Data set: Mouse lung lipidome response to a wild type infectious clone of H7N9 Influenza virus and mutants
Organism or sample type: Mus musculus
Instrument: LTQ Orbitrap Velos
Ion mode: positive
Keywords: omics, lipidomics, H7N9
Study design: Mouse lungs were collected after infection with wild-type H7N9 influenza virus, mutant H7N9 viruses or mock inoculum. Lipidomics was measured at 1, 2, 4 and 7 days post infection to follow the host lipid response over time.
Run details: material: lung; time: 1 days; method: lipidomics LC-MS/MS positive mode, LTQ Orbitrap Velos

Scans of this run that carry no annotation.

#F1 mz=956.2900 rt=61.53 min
[237.0775, 6362]
[238.0788, 2578]
[239.0744, 4074]
[302.9605, 683]
[359.4127, 683]
[411.9931, 689]
[566.1245, 674]
[844.4000, 1582]
[899.4562, 5531]
[900.4529, 9999]

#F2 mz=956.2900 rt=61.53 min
[237.0535, 554]
[238.0437, 471]
[239.0795, 351]
[899.6119, 1440]
[900.5092, 1521]
[907.2267, 9999]
[908.1160, 280]

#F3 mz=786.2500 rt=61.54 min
[184.0562, 9999]
[429.2531, 373]
[602.6897, 554]
[644.7034, 1966]
[645.7014, 535]
[725.6276, 499]
[726.6046, 5126]
[727.6073, 1506]
[767.8048, 706]
[768.7413, 390]

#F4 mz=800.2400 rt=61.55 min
[184.0509, 9999]
[185.0740, 493]
[571.6117, 428]
[658.6489, 675]
[659.6559, 6718]
[740.6935, 507]
[741.6199, 512]
[757.6093, 617]
[781.8063, 2229]
[782.7916, 826]

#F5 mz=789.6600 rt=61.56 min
[184.0291, 9999]
[185.0412, 2015]
[186.0740, 587]
[604.6857, 482]
[648.7643, 254]
[771.8578, 1222]

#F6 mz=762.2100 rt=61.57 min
[149.0439, 1310]
[184.0720, 9999]
[281.0490, 577]
[283.0466, 857]
[299.0602, 810]
[300.0600, 587]
[301.0569, 1125]
[343.0135, 608]
[361.0240, 1033]
[417.0320, 664]

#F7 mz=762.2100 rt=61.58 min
[184.0432, 9999]
[281.0394, 6503]
[282.0388, 4980]
[283.0371, 8002]
[284.0246, 3330]
[431.1174, 5346]
[433.1903, 2981]
[505.1371, 8305]
[506.1523, 5995]
[507.1184, 8271]

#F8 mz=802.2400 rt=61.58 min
[184.0380, 9999]
[185.0529, 1023]
[660.6816, 4253]
[661.7687, 2573]
[678.8093, 644]
[742.8466, 372]
[758.3945, 625]
[759.6521, 4094]
[783.7797, 735]
[784.8397, 415]

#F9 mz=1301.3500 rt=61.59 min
[382.7078, 2996]
[513.9508, 2580]
[664.9180, 2749]
[730.2847, 2546]
[884.0374, 2951]
[951.9202, 2509]
[967.5420, 2415]
[973.8923, 2424]
[1229.1350, 3087]
[1297.6279, 9999]

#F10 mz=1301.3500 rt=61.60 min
[1300.4165, 4399]
[1301.4010, 9999]

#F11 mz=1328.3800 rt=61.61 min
[355.1323, 5043]
[357.1603, 8173]
[372.1777, 3166]
[431.3167, 4980]
[434.2153, 3862]
[731.3146, 3193]
[1017.7385, 3132]
[1019.1578, 3625]
[1201.2273, 5053]
[1265.1002, 9999]

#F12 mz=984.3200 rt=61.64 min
[505.2259, 1217]
[632.5253, 1680]
[836.8258, 1248]
[838.7344, 2258]
[867.0756, 1203]
[906.4224, 1795]
[907.3600, 9999]
[938.9115, 1802]
[965.9937, 1836]
[967.1532, 2595]
